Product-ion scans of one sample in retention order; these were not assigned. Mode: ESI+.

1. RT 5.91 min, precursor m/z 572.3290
(120.9578,193)
(142.9416,122)
(280.1519,38)
(289.1459,401)
(306.1357,38)
(308.1470,75)
(311.1263,999)
(327.1952,74)
(407.1585,108)
(425.1583,40)
(431.2746,88)
(438.2087,70)
(493.3139,193)
(494.3138,40)
(522.3104,370)
(522.8093,180)
(523.3143,62)
(570.7767,54)

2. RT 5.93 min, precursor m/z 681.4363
(293.2206,88)
(413.2676,104)
(415.2822,999)
(416.2863,265)
(417.2873,44)
(433.2925,108)
(632.3737,53)

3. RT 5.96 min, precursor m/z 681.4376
(293.2193,49)
(311.1305,41)
(413.2688,156)
(414.2702,61)
(415.2823,999)
(416.2873,330)
(417.2875,39)
(433.2952,74)
(434.2959,52)
(632.3746,145)
(632.8733,71)

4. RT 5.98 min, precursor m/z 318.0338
(151.0197,72)
(166.0684,72)
(167.0738,377)
(168.0814,999)
(169.0844,182)
(185.0463,96)
(188.0271,235)
(190.0252,73)
(197.0616,104)
(201.0351,236)
(202.0448,232)
(203.0443,137)
(204.0408,96)
(205.0471,83)
(212.0081,186)
(214.0067,66)
(215.0539,80)
(216.0620,78)
(217.0728,142)
(222.0546,248)
(224.0083,698)
(225.0112,133)
(226.0051,209)
(230.0175,77)
(232.0157,374)
(233.0188,54)
(234.0141,195)
(236.0699,171)
(237.0181,147)
(237.0765,214)
(244.0141,710)
(245.0156,82)
(246.0107,303)
(250.0261,199)
(252.0398,95)
(280.0082,94)

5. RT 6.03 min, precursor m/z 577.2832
(142.9398,291)
(311.1283,999)
(312.1331,125)
(313.1248,74)
(329.1346,34)
(444.1285,68)
(536.1722,106)
(537.1712,40)

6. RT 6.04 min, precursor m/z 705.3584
(142.9426,29)
(232.0367,39)
(252.0398,65)
(253.0416,36)
(254.0361,32)
(311.1266,158)
(312.1281,33)
(447.0457,26)
(465.0480,55)
(563.3580,76)
(599.2745,28)
(625.3912,220)
(626.4000,81)
(654.8860,29)
(685.3912,33)
(687.3436,28)
(689.3451,27)
(705.3577,999)

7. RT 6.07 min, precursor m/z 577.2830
(142.9406,181)
(149.0989,38)
(177.1145,34)
(259.2071,31)
(311.1283,999)
(312.1306,149)
(313.1250,64)
(329.1390,44)
(536.2021,34)

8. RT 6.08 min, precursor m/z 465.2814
(171.0644,46)
(216.8631,34)
(381.1885,39)
(419.2178,115)
(420.2213,32)
(463.2687,65)
(465.2823,999)

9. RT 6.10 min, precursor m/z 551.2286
(89.0612,62)
(121.0666,48)
(133.0875,64)
(149.0969,23)
(165.0906,60)
(177.1138,47)
(205.1611,70)
(209.1147,17)
(233.1922,27)
(249.1819,57)
(301.0354,19)
(311.1288,24)
(315.1875,17)
(359.2078,25)
(360.2075,19)
(402.1198,44)
(431.2771,41)
(439.1035,22)
(471.2698,39)
(472.2828,16)
(511.1617,17)
(531.3554,18)
(551.2265,999)

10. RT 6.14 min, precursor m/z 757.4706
(133.0873,8)
(757.4701,999)

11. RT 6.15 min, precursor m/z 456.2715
(89.0612,123)
(102.0685,29)
(121.0668,25)
(124.0819,17)
(133.0868,142)
(147.0819,127)
(155.0694,21)
(171.0633,17)
(173.0970,34)
(177.1137,49)
(191.1076,59)
(199.0941,27)
(217.1049,25)
(233.0697,22)
(259.2079,22)
(261.1304,72)
(277.0971,25)
(305.1577,81)
(349.1841,63)
(377.1946,39)
(393.2103,92)
(407.2034,41)
(421.2195,51)
(437.2361,82)
(451.2315,70)
(452.2356,24)
(453.2601,70)
(453.7643,73)
(454.2645,24)
(456.2695,999)

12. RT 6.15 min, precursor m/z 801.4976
(133.0866,14)
(801.4965,999)

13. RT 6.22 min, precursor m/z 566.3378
(89.0611,53)
(133.0871,86)
(144.0781,30)
(166.0914,22)
(177.1125,41)
(294.2046,521)
(295.2080,105)
(349.1831,16)
(393.2092,25)
(437.2381,33)
(481.2615,35)
(525.2869,39)
(539.2839,19)
(563.3284,16)
(566.3347,999)

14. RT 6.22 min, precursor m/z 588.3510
(89.0612,59)
(102.0685,8)
(124.0824,12)
(133.0869,88)
(144.0779,34)
(147.0820,17)
(155.1004,8)
(166.0912,26)
(173.0993,7)
(177.1139,46)
(188.1043,20)
(221.1381,11)
(259.2065,9)
(316.1873,160)
(317.1904,23)
(349.1820,15)
(393.2075,18)
(437.2347,31)
(438.2376,9)
(481.2621,40)
(482.2711,8)
(495.2559,18)
(525.2880,43)
(526.2917,11)
(539.2832,15)
(540.2861,7)
(569.3160,51)
(570.3173,14)
(583.3118,16)
(585.3375,21)
(585.8427,15)
(588.3483,999)

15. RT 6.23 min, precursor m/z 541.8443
(89.0611,40)
(90.0565,843)
(91.0597,33)
(95.0871,33)
(109.1030,33)
(133.0872,63)
(177.1128,32)
(183.1758,135)
(272.2232,999)
(273.2267,178)
(481.2616,34)
(525.2898,30)

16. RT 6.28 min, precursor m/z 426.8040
(90.0566,345)
(95.0870,49)
(109.1022,31)
(183.1733,44)
(223.1390,106)
(225.1526,46)
(239.1312,51)
(241.1484,146)
(243.1643,65)
(254.2148,41)
(259.1607,165)
(260.1632,33)
(261.1749,59)
(266.1803,559)
(267.1844,67)
(272.2220,99)
(277.1714,46)
(282.1725,49)
(284.1910,893)
(285.1945,157)
(300.1874,39)
(302.2013,806)
(303.2043,154)
(310.1701,672)
(311.1709,125)
(314.1578,32)
(320.2106,96)
(328.1807,999)
(329.1823,208)
(346.1913,246)
(347.1924,59)
(399.2184,99)

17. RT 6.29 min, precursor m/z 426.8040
(90.0564,586)
(109.1037,47)
(223.1391,87)
(225.1531,60)
(241.1475,140)
(243.1648,67)
(257.1403,32)
(259.1582,208)
(261.1763,44)
(266.1800,563)
(267.1857,95)
(272.2209,72)
(273.2253,45)
(277.1715,60)
(282.1779,42)
(284.1910,907)
(285.1918,182)
(286.1949,47)
(288.1826,30)
(302.2013,723)
(303.2042,137)
(310.1702,676)
(311.1714,179)
(314.1599,30)
(320.2098,112)
(328.1805,999)
(329.1851,174)
(346.1900,188)
(347.1960,37)
(355.2285,36)
(373.2397,42)
(399.2180,124)

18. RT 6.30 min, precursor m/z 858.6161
(316.1870,999)
(317.1905,163)
(758.4740,49)

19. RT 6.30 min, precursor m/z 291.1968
(81.0710,51)
(84.9615,39)
(85.1041,42)
(95.0861,86)
(112.0377,119)
(115.0065,38)
(126.0241,46)
(128.0071,54)
(142.9889,66)
(146.0137,69)
(164.0241,67)
(217.0498,50)
(223.1377,140)
(225.1527,61)
(235.0623,58)
(241.1501,264)
(242.1603,51)
(243.1643,88)
(249.1377,42)
(254.2082,93)
(257.1442,49)
(259.1604,219)
(260.1632,49)
(261.1739,69)
(266.1809,552)
(267.1823,98)
(277.1722,118)
(279.1833,43)
(282.1739,76)
(284.1553,63)
(284.1908,999)
(285.1946,53)

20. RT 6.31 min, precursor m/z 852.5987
(272.2231,31)
(310.1703,80)
(311.1278,175)
(316.1872,999)
(328.1810,168)
(346.1913,48)
(399.2188,81)
(537.3950,44)
(581.3835,721)
(582.3868,235)
(583.3911,63)
(599.3932,37)
(752.5151,75)
(753.5167,47)
(757.4704,838)
(758.4740,319)
(759.4763,61)

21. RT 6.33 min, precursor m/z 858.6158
(316.1868,999)
(317.1902,169)
(758.4747,83)

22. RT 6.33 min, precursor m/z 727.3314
(133.0893,7)
(277.2157,9)
(313.2750,28)
(314.2821,7)
(316.1830,10)
(454.2888,5)
(603.3700,5)
(607.3820,7)
(625.3959,17)
(627.3943,15)
(628.4094,6)
(727.3307,999)

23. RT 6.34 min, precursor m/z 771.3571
(89.0611,7)
(133.0869,10)
(277.2186,14)
(316.1881,7)
(501.3192,5)
(651.4075,9)
(669.4186,17)
(670.4214,26)
(671.4260,35)
(672.4373,5)
(691.4663,7)
(771.3572,999)

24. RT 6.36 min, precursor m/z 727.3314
(133.0866,9)
(177.1122,7)
(233.1907,12)
(277.2220,9)
(278.2189,5)
(294.2025,6)
(313.2735,13)
(316.1870,21)
(603.3653,7)
(607.3818,9)
(609.3756,13)
(625.3956,5)
(627.4024,20)
(647.4327,7)
(724.4128,7)
(727.3300,999)

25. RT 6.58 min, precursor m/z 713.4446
(713.4450,999)

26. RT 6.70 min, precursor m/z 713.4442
(713.4448,999)

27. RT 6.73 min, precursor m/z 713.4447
(713.4449,999)

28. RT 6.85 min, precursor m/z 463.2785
(233.0697,101)
(397.2415,270)
(415.2516,416)
(416.2529,162)
(421.2681,155)
(433.2662,292)
(451.2761,435)
(452.2773,162)
(460.7737,74)
(461.2810,70)
(463.2805,999)

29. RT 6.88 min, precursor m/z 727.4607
(725.4351,7)
(727.4601,999)

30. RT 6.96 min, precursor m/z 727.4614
(727.4608,999)

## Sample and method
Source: Homo sapiens
Instrument: maXis
Preparation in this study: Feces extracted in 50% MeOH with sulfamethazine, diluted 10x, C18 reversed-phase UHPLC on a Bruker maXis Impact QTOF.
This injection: extract: 50% methanol; method: C18 RP-UHPLC, Bruker maXis Impact; clinical group: HIV infection with opioid and methamphetamine addiction; treatment: with buffer; material: feces
Title: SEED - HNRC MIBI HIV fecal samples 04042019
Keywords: CMI, SEED, HIV, fecal, Human
Repository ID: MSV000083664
